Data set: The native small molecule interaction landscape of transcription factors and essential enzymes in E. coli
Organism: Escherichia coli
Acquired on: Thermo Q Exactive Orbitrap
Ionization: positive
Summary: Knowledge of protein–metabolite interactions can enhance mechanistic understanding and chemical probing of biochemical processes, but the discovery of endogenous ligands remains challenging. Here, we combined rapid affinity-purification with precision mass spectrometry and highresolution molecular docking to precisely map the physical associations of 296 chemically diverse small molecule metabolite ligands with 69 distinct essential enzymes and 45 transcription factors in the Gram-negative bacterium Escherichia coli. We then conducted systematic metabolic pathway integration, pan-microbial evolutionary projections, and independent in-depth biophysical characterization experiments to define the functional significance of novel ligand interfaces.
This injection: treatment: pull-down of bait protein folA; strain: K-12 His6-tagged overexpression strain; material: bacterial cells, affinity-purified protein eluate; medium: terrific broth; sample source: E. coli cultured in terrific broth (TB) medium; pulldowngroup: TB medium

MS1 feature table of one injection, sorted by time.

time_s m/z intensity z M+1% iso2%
9 187.001 3.9e4 - - -
11 203.243 1.2e5 - - -
11 329.246 3.3e4 - - -
12 877.816 3.2e4 - - -
13 359.144 4.4e4 - - -
15 238.244 3.3e4 - - -
15 250.144 2.2e4 - - -
17 290.883 3.7e4 - - -
17 162.148 3.0e4 - - -
17 246.041 2.2e4 - - -
18 337.162 2.8e4 - - -
18 266.135 2.6e4 - - -
20 393.827 3.0e4 - - -
20 139.987 2.3e4 - - -
22 265.366 1.2e5 - - -
22 365.147 3.1e4 - - -
24 392.829 4.2e4 - - -
24 279.179 3.1e4 - - -
26 503.084 2.9e4 - - -
27 158.047 3.8e4 - - -
27 319.167 3.6e4 - - -
27 242.045 3.2e4 - - -
27 273.035 3.1e4 - - -
29 306.170 3.6e4 - - -
30 305.099 5.7e4 - - -
30 146.925 2.4e4 - - -
31 235.094 2.9e4 - - -
33 241.231 4.1e4 - - -
33 255.068 3.7e4 - - -
33 704.800 3.1e4 - - -
34 323.173 3.7e4 - - -
34 262.076 2.7e4 - - -
35 133.974 2.7e4 - - -
35 127.131 2.3e4 - - -
36 265.134 1.4e5 - - -
38 323.181 5.0e4 - - -
38 233.022 3.2e4 - - -
38 184.919 3.0e4 - - -
40 265.359 1.1e5 - - -
40 359.144 4.7e4 - - -
40 246.863 3.1e4 - - -
42 309.168 3.1e4 - - -
42 159.149 2.6e4 - - -
43 273.035 5.5e4 - - -
43 238.244 3.8e4 - - -
43 319.167 3.7e4 - - -
43 180.100 3.0e4 - - -
44 302.219 3.1e4 - - -
45 241.230 4.0e4 - - -
45 194.048 2.9e4 - - -
47 257.219 1.7e5 - - -
48 279.172 4.1e4 - - -
48 1391.288 3.1e4 - - -
50 220.894 2.4e5 - - -
50 184.888 2.1e5 - - -
50 154.922 2.0e5 - - -
50 282.021 1.4e5 - - -
50 156.917 6.7e4 - - -
50 162.906 6.6e4 - - -
52 326.858 2.3e5 - - -
52 260.886 2.1e5 - - -
52 261.883 1.8e5 - - -
52 250.890 1.7e5 - - -
52 327.855 1.6e5 - - -
52 286.866 1.1e5 - - -
52 224.881 1.1e5 - - -
55 261.093 2.4e5 - - -
55 260.977 2.3e5 - - -
57 319.258 1.9e5 - - -
60 181.100 2.1e5 - - -
60 492.404 1.9e5 - - -
61 510.887 2.3e5 - - -
61 248.083 2.2e5 - - -
61 298.922 1.8e5 - - -
61 1001.906 1.6e5 - - -
64 678.851 2.3e5 - - -
64 169.083 2.1e5 - - -
64 594.869 2.1e5 - - -
64 122.057 2.1e5 - - -
64 184.057 2.0e5 - - -
64 357.151 1.9e5 - - -
64 582.819 1.8e5 - - -
65 138.089 2.4e5 - - -
65 187.093 1.9e5 - - -
66 1334.553 2.4e5 - - -
66 1268.632 2.0e5 - - -
67 190.953 2.4e5 - - -
68 393.027 2.1e5 - - -
68 123.091 1.3e5 - - -
69 709.916 1.9e5 - - -
69 178.158 1.8e5 - - -
69 668.822 1.5e5 - - -
69 162.127 1.4e5 - - -
71 731.923 2.4e5 - - -
71 1023.888 1.6e5 - - -
71 105.138 1.4e5 - - -
71 144.138 1.2e5 - - -
71 779.832 9.1e4 - - -
72 304.026 1.6e5 - - -
72 522.814 1.3e5 - - -
